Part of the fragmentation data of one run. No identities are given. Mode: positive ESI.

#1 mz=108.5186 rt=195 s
105.0136[291]
98.0165[437]
97.0083[343]
96.0097[999]
87.0058[833]
86.0070[520]

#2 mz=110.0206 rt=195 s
104.0165[149]
99.0136[156]
98.9459[128]
98.0120[163]
96.0084[475]
87.0056[999]
86.0068[184]

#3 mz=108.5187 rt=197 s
99.9486[612]
95.9779[870]
90.9441[967]
90.9022[419]
87.0035[999]

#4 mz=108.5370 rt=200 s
106.6637[146]
98.6630[101]
98.5418[101]
98.5133[999]
98.3588[38]
96.0080[281]

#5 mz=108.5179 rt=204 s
95.0123[470]
90.9449[548]
87.0044[999]

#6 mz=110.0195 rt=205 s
110.0210[188]
107.0208[221]
99.0129[156]
98.0138[169]
97.0338[227]
96.0104[999]
91.9048[91]
88.0234[454]
87.0043[928]
84.0444[182]
78.0001[370]

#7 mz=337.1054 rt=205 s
337.1088[999]
335.2788[72]
335.2086[100]
331.2146[100]
311.0055[132]
308.9506[112]
307.7770[72]
306.9117[72]
297.1091[116]
294.1241[104]
277.1061[60]
272.1140[76]
264.8648[68]
263.9487[84]
248.8648[72]
244.9915[132]
240.9383[64]
226.0524[76]
217.1635[64]
216.8718[92]
215.0561[88]
210.9658[100]
198.0154[144]
194.8672[64]
193.1167[148]
181.9772[140]
151.1033[136]
104.1107[88]

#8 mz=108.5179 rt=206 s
105.0197[393]
96.0105[999]
89.9094[491]
87.0055[770]

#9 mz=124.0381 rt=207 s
124.0403[999]
113.9641[44]
80.0393[50]

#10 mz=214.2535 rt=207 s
214.2505[999]
208.9854[109]
193.0063[99]
172.9534[59]
171.9391[89]
170.9469[56]
170.1062[82]
152.9357[49]
152.0360[79]
149.9449[109]
125.9857[63]
84.9625[208]

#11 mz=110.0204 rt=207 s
107.0328[302]
105.0156[441]
99.0132[441]
98.0116[240]
96.0020[201]
88.0240[271]
88.0042[256]
87.0045[999]
78.0000[225]

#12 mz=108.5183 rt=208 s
99.1020[184]
96.1315[218]
96.0070[287]
87.0045[999]

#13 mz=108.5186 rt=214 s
98.9657[92]
98.0130[160]
96.0116[290]
87.0068[999]
86.0070[229]

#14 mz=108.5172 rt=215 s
105.0121[326]
96.0095[693]
95.0308[255]
87.0035[999]
86.9909[265]

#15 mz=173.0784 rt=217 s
173.0784[999]
169.9794[54]
152.0033[112]
150.0137[255]
149.9784[125]
149.9427[475]
133.9370[85]
132.8918[99]
132.0027[130]
131.9319[148]
128.1064[121]
116.0733[130]
84.9635[143]

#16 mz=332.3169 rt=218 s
332.3195[999]
330.2917[66]
330.2026[109]
326.9735[89]
313.9151[77]
301.9400[60]
295.2978[103]
293.0635[69]
270.9132[52]
265.0795[100]
263.9989[80]
252.0006[60]
250.9470[52]
233.0134[69]
224.9699[86]
222.0628[74]
213.0550[66]
211.9707[57]
206.9552[92]
200.0406[89]
174.9007[74]
149.0583[157]
140.0112[126]
123.0872[66]
122.0786[97]
105.0297[54]
89.0597[63]
85.1050[83]

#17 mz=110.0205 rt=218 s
110.0240[220]
99.0142[732]
96.0055[417]
87.0038[999]
82.9863[401]

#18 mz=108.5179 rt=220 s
105.0160[301]
98.0139[337]
96.0104[999]
90.8906[325]
87.0067[349]

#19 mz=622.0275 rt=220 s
622.0294[999]
619.3267[69]
562.6982[83]
557.9785[78]
554.2846[83]
553.4323[73]
544.1332[62]
539.9912[156]
496.9185[62]
494.0376[64]
469.9214[66]
452.8072[78]
361.2662[163]
327.0898[78]
324.9149[62]
324.1172[69]
287.9504[107]
285.9448[73]
285.1122[69]
274.9406[66]
267.9433[102]
252.9268[59]
248.9143[62]
245.9415[83]
229.9231[135]
227.9602[57]
181.1581[57]
82.9440[80]

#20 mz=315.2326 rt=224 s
315.2353[999]
313.2269[89]
313.1672[105]
302.0096[121]
297.2274[73]
296.2838[85]
295.9258[65]
281.1638[129]
237.0197[129]
233.2227[113]
228.9055[65]
218.9551[89]
190.1320[133]
149.0586[73]
144.9770[81]
111.0477[182]
98.0678[97]

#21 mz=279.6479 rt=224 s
271.1569[337]
270.1291[166]
263.2524[132]
263.1587[215]
255.1648[138]
251.0985[132]
241.1008[110]
240.0986[999]
221.0831[116]
219.8214[144]
209.9662[215]
191.0864[127]
184.0723[552]
181.0301[436]
180.9586[320]
174.0401[193]
171.0391[127]
162.0088[166]
160.0282[127]
148.1142[138]
137.0952[110]
124.9986[265]
118.9184[320]
114.0882[138]
112.9938[132]
104.1152[210]
96.0869[127]
84.9581[132]

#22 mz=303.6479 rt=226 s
297.6806[357]
285.2971[300]
282.9294[328]
280.7938[585]
277.7893[314]
271.1137[300]
258.0557[442]
256.1562[357]
255.0855[314]
241.8905[628]
240.0968[999]
238.0815[728]
224.9648[371]
209.9801[371]
209.8366[514]
198.9672[528]
198.2204[457]
195.0100[328]
184.0762[914]
180.9447[371]
165.0365[371]
154.9367[343]
150.0260[399]
124.9974[457]
118.9193[285]
106.0857[457]
104.1052[813]
87.0990[314]

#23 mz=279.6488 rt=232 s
271.1441[105]
264.2368[89]
263.2466[93]
257.1064[93]
245.2238[91]
242.1094[76]
240.1013[198]
228.9784[126]
216.9818[171]
198.9696[229]
184.0748[999]
180.9609[76]
172.9489[105]
162.9461[84]
154.9418[70]
151.1504[62]
149.1296[78]
149.0138[113]
137.1221[101]
136.9309[173]
135.9278[60]
133.0677[146]
124.9961[111]
123.0775[68]
112.9882[138]
104.1049[239]
97.1036[78]
95.0853[99]

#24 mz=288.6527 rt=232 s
287.1410[132]
270.9656[164]
269.9717[173]
267.0903[136]
255.9795[159]
253.1119[281]
251.1109[145]
240.1005[999]
226.9429[141]
226.0122[132]
218.9971[150]
184.0690[145]
180.9559[182]
174.9477[173]
170.8928[136]
164.9868[164]
158.0399[159]
146.9753[145]
140.9844[127]
135.1193[168]
131.0873[177]
131.0032[223]
124.9962[350]
121.0854[141]
118.9184[186]
104.1095[245]
95.0884[272]
86.0874[141]

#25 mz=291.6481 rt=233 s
290.1279[123]
280.0547[89]
255.9973[89]
255.2945[116]
244.0335[157]
240.1067[186]
237.1323[108]
228.9798[190]
216.9769[276]
212.8893[108]
198.9757[138]
184.0730[999]
182.0355[108]
181.0306[89]
172.9468[153]
168.9486[93]
167.0687[116]
167.0385[112]
151.0882[116]
130.9989[160]
124.9973[123]
118.9201[216]
115.0532[97]
112.9923[89]
105.0959[93]
104.1071[138]
98.9751[86]
86.0984[97]

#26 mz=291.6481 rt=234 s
273.0056[856]
255.2351[589]
251.1008[553]
243.1734[374]
241.0242[624]
234.0254[339]
231.9651[571]
228.9978[357]
209.0910[695]
198.9695[339]
185.0729[446]
184.0813[999]
178.0541[357]
172.9551[410]
166.0611[535]
162.9394[374]
154.9414[785]
152.0995[303]
151.0965[393]
136.9347[874]
119.0905[606]
112.9911[321]
105.1138[464]
91.0182[732]

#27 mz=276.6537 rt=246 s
274.7059[478]
270.9678[253]
268.9107[225]
268.1772[619]
268.1553[338]
267.8838[394]
261.1880[394]
256.9919[310]
236.2136[464]
216.9814[267]
215.9414[380]
211.9515[338]
184.0745[999]
180.9524[506]
178.0498[478]
145.0162[281]
136.9280[310]
118.9220[718]
112.9902[886]
109.0985[310]
104.1084[295]

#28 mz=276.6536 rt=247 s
274.0057[779]
270.8079[519]
255.9915[360]
251.9966[539]
240.1016[420]
228.9841[779]
220.0640[300]
216.9799[759]
215.8513[460]
210.9720[440]
209.9163[500]
198.9694[639]
192.9606[599]
184.0726[999]
167.0451[539]
149.0146[280]
139.0298[619]
136.9296[340]
124.9986[440]
112.9883[460]
95.0853[619]

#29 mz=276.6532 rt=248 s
266.1126[156]
259.1451[182]
258.0606[321]
257.0303[182]
254.9863[182]
240.1016[165]
239.2442[269]
228.9824[122]
216.9749[226]
214.9357[148]
210.9528[200]
209.0828[243]
198.9697[165]
189.0592[261]
184.0729[999]
172.9522[339]
167.0389[313]
155.1839[295]
154.9392[165]
149.0091[182]
136.9341[174]

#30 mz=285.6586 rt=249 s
277.1570[999]
277.0424[381]
276.8922[309]
276.8559[299]
276.8311[258]
269.0109[247]
267.8572[288]
254.9949[247]
244.0271[360]
243.1311[391]
228.9766[422]
221.9831[288]
218.9849[216]
202.9632[258]
198.9694[474]
195.9677[227]
192.9567[206]
185.0798[227]
184.0712[803]
166.0665[278]
162.9457[350]
159.0464[412]
136.9321[412]
125.0002[268]
113.0596[330]
112.9908[412]
104.1099[556]
86.0985[278]

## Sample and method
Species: Mus musculus
Acquired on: Bruker impact HD (Q-TOF)
Preparation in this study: Tissue and biofluid extracts analysed by LC-MS/MS on a Bruker impact HD Q-TOF.
Run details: material: serum; time: embryonic day 17.5; treatment: saline (vehicle control)
Title: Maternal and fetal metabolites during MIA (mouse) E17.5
